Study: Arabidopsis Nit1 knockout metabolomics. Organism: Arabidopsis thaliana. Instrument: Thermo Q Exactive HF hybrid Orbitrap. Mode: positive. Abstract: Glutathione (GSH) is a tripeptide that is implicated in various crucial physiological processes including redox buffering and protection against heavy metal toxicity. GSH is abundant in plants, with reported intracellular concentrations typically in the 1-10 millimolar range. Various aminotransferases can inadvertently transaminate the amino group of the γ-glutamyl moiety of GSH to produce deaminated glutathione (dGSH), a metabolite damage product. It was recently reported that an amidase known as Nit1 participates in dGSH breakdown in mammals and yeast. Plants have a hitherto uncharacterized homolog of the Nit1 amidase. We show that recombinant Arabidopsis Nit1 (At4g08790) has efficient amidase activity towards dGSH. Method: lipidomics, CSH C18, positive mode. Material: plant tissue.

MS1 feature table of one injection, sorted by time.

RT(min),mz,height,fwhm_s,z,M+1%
0.44,344.053,1.1e6,2,-,-
0.44,423.142,8.9e5,2,-,-
0.44,374.121,8.9e5,3,-,-
0.44,157.084,8.3e5,3,-,-
0.44,349.126,7.9e5,3,-,-
0.44,389.158,7.3e5,5,-,-
0.44,162.055,7.0e5,5,-,-
0.44,432.187,5.8e5,2,-,-
0.44,358.150,5.5e5,2,-,-
0.44,278.124,5.3e5,2,-,-
0.44,323.090,5.3e5,2,-,-
0.45,319.116,5.1e6,2,1,12
0.45,575.177,5.0e6,2,1,38
0.45,369.118,5.0e6,2,1,20
0.45,829.233,4.7e6,2,-,-
0.45,404.228,4.6e6,2,1,26
0.45,229.155,4.6e6,2,1,12
0.45,808.303,3.5e6,2,1,43
0.45,191.143,3.3e6,2,1,15
0.45,192.066,2.9e6,2,1,10
0.45,209.154,2.6e6,2,-,-
0.45,404.192,2.6e6,2,1,19
0.45,231.100,2.4e6,2,-,-
0.45,387.202,2.3e6,2,1,17
0.45,221.092,2.3e6,2,-,-
0.45,561.306,2.2e6,2,1,29
0.45,133.101,2.1e6,2,-,-
0.45,335.161,2.1e6,2,-,-
0.45,406.208,2.1e6,2,-,-
0.45,371.207,2.1e6,2,1,24
0.45,225.149,1.8e6,3,-,-
0.45,610.214,1.6e6,2,1,23
0.45,439.137,1.5e6,2,1,10
0.45,538.133,1.5e6,3,-,-
0.45,427.173,1.4e6,2,-,-
0.45,535.181,1.4e6,2,1,36
0.45,210.089,1.4e6,2,-,-
0.45,137.096,1.4e6,2,-,-
0.45,387.142,1.4e6,2,-,-
0.45,427.137,1.3e6,2,-,-
0.45,298.186,1.3e6,2,-,-
0.45,503.322,1.1e6,2,-,-
0.45,551.117,1.1e6,1,-,-
0.45,373.116,1.1e6,1,-,-
0.45,302.124,9.7e5,2,-,-
0.45,831.236,9.5e5,2,-,-
0.45,398.167,9.2e5,2,-,-
0.45,380.192,9.2e5,2,-,-
0.45,371.147,9.0e5,2,-,-
0.45,257.102,8.9e5,2,-,-
0.45,174.095,8.5e5,2,-,-
0.45,323.258,8.4e5,2,-,-
0.45,363.142,7.9e5,1,-,-
0.45,170.118,7.9e5,2,-,-
0.45,399.154,7.6e5,2,-,-
0.45,369.191,7.5e5,2,-,-
0.45,365.171,7.1e5,1,-,-
0.45,182.081,7.0e5,2,-,-
0.45,406.244,6.9e5,2,-,-
0.45,135.102,6.8e5,2,-,-
0.45,345.132,6.8e5,1,-,-
0.45,309.121,6.8e5,1,-,-
0.45,239.068,6.7e5,2,-,-
0.45,401.122,6.7e5,2,-,-
0.45,321.145,6.6e5,2,-,-
0.45,281.160,6.6e5,1,-,-
0.45,305.150,6.4e5,2,-,-
0.45,301.105,6.3e5,2,-,-
0.45,218.139,6.0e5,2,-,-
0.45,307.264,6.0e5,1,-,-
0.45,429.189,5.9e5,2,-,-
0.45,210.062,5.8e5,1,-,-
0.45,538.359,5.7e5,1,-,-
0.45,241.084,5.7e5,2,-,-
0.45,271.166,5.5e5,1,-,-
0.45,545.331,5.5e5,2,-,-
0.45,135.117,5.5e5,3,-,-
0.45,401.157,5.4e5,2,-,-
0.45,147.044,5.3e5,5,-,-
0.45,379.097,5.3e5,2,-,-
0.45,247.167,5.2e5,170,-,-
0.45,302.160,5.2e5,2,-,-
0.45,573.269,5.1e5,1,-,-
0.45,397.126,5.1e5,2,-,-
0.46,464.213,5.0e6,2,1,23
0.46,193.144,5.0e6,2,1,11
0.46,188.111,4.4e6,2,1,11
0.46,172.133,3.9e6,2,1,11
0.46,133.076,2.6e6,2,-,-
0.46,409.184,2.2e6,2,1,22
0.46,239.092,2.0e6,2,-,-
0.46,432.260,1.7e6,2,1,25
0.46,235.181,1.6e6,2,-,-
0.46,416.264,1.3e6,2,-,-
0.46,152.128,1.2e6,2,-,-
0.46,543.315,1.2e6,2,-,-
0.46,210.170,1.1e6,2,-,-
0.46,183.102,1.1e6,3,-,-
0.46,285.110,1.0e6,2,-,-
0.46,218.121,1.0e6,2,-,-
0.46,298.097,9.4e5,2,-,-
0.46,813.258,9.0e5,2,1,42
0.46,191.082,8.7e5,3,-,-
0.46,189.128,8.6e5,2,-,-
0.46,191.110,7.8e5,2,-,-
0.46,530.187,7.6e5,2,-,-
0.46,163.112,7.2e5,2,-,-
0.46,176.071,6.7e5,2,-,-
0.46,326.218,6.4e5,2,-,-
0.46,557.273,6.3e5,2,-,-
0.46,188.128,6.2e5,2,-,-
0.46,166.016,5.9e5,2,-,-
0.46,151.076,5.8e5,2,-,-
0.46,169.086,5.7e5,2,-,-
0.46,418.207,5.4e5,2,-,-
0.46,138.128,5.4e5,4,-,-
0.46,151.112,5.2e5,3,-,-
0.46,186.113,5.1e5,2,-,-
0.46,445.184,5.0e5,1,-,-
0.46,216.123,4.9e5,2,-,-
0.46,393.189,4.9e5,2,-,-
0.46,374.064,4.9e6,2,1,17
0.46,215.992,3.9e6,2,-,-
0.46,336.108,3.8e6,2,1,17
0.46,198.149,1.2e6,2,-,-
0.46,229.144,1.1e6,2,-,-
0.46,244.155,1.1e6,2,-,-
0.46,240.082,1.1e6,2,-,-
0.46,353.135,1.0e6,2,-,-
0.46,167.107,9.1e5,4,-,-
0.46,238.202,9.0e5,2,-,-
0.46,270.218,6.7e5,2,-,-
0.46,596.356,6.5e5,2,-,-
0.46,201.066,6.4e5,2,-,-
0.46,153.091,6.1e5,4,-,-
0.47,179.035,3.0e6,2,-,-
0.47,381.166,2.4e6,2,1,18
0.47,258.134,1.7e6,2,-,-
0.47,355.064,1.3e6,2,-,-
0.47,279.063,1.3e6,2,-,-
0.47,247.184,1.2e6,2,-,-
0.47,286.165,1.1e6,2,-,-
0.47,200.128,8.4e5,2,-,-
0.47,144.048,5.4e5,2,-,-
0.48,212.092,2.2e6,2,-,-
0.48,251.186,2.2e6,2,-,-
0.48,396.223,9.4e5,2,-,-
0.48,268.131,8.5e5,2,-,-
0.48,205.097,6.6e5,2,-,-
0.48,262.165,5.7e5,3,-,-
0.48,166.144,5.2e5,2,-,-
0.48,144.982,5.1e5,6,-,-
0.48,217.107,4.3e6,2,1,11
0.48,242.175,4.2e6,2,1,16
0.48,212.165,3.4e6,2,-,-
0.48,159.065,3.2e6,2,-,-
0.48,230.175,2.9e6,2,-,-
0.48,237.109,2.8e6,2,-,-
0.48,239.128,2.6e6,2,1,13
0.48,257.042,2.4e6,2,-,-
0.48,284.186,1.7e6,2,-,-
0.48,128.053,1.4e6,2,-,-
0.48,234.134,1.4e6,2,-,-
0.48,275.233,1.3e6,2,-,-
0.48,179.107,1.2e6,2,-,-
0.48,277.084,1.2e6,2,-,-
0.48,256.155,1.1e6,2,-,-
0.48,235.073,7.5e5,2,-,-
0.48,274.202,6.9e5,4,-,-
0.48,255.063,6.6e5,2,-,-
0.48,264.145,6.2e5,2,-,-
0.48,214.144,5.6e5,2,-,-
0.48,423.203,5.5e5,2,-,-
0.48,230.007,5.3e5,2,-,-
0.49,209.202,3.9e6,2,1,18
0.49,200.165,3.0e6,2,1,11
0.49,447.177,5.3e5,2,-,-
0.49,245.223,5.1e5,2,-,-
0.49,128.107,4.9e5,1,-,-
0.50,261.254,1.2e6,2,-,-
0.50,168.102,9.5e5,2,-,-
0.50,254.152,8.4e5,2,-,-
0.50,142.123,8.1e5,2,-,-
0.50,282.147,4.0e6,2,1,15
0.50,207.159,3.4e6,2,-,-
0.50,266.173,2.0e6,1,-,-
0.50,181.122,1.3e6,4,1,13
0.50,224.186,8.9e5,2,-,-
0.50,183.078,7.3e5,2,-,-
0.50,309.228,5.4e5,2,-,-
0.50,251.125,5.1e5,2,-,-
0.50,180.175,4.9e5,2,-,-
0.50,327.121,4.9e5,3,-,-
0.51,154.123,1.4e6,2,-,-
0.51,246.170,1.1e6,2,-,-
0.51,180.160,1.1e6,2,-,-
0.51,211.133,1.1e6,5,1,16
0.51,232.191,6.3e5,2,-,-
0.52,227.128,2.3e6,2,1,13
0.52,214.180,1.6e6,3,1,19
